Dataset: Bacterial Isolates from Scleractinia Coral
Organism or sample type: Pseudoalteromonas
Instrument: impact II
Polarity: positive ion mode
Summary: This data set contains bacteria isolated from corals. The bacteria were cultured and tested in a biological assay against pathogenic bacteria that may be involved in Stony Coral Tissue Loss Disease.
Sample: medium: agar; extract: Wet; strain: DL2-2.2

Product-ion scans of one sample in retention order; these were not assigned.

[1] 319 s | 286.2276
86.0968:9 105.0699:82 129.1027:5 165.1385:21 286.2273:100

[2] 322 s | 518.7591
86.0965:14 88.0388:13 143.0449:10 190.1253:10 228.0616:5 239.1492:15 307.1706:7 510.2473:20 518.7575:100

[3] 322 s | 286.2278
86.0963:13 105.0698:78 120.0809:6 165.1389:18 286.2276:100

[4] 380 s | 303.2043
70.0652:5 86.0965:17 105.0699:100 120.0803:7 303.2065:86

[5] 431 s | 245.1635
86.0959:5 105.0700:21 202.1100:30 243.1854:23 245.1642:100

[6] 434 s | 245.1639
105.0699:34 143.0853:4 202.1098:29 243.1851:34 245.1645:100

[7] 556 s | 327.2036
86.0964:39 105.0699:5 198.1488:15 327.2039:100

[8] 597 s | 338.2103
105.0702:92 197.0810:68 338.2130:100

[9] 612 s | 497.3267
105.0700:11 190.1586:4 255.1442:13 329.2072:8 338.2122:100 497.3270:39

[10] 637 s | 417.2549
79.0546:3 105.0699:84 136.0620:14 301.2275:29 313.1912:8 399.2650:8 417.2533:100

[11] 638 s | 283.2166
82.0653:15 105.0698:60 135.0917:5 152.1431:26 283.2163:100

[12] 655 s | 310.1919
105.0699:22 167.0597:4 252.1126:93 295.1675:13 310.1913:100
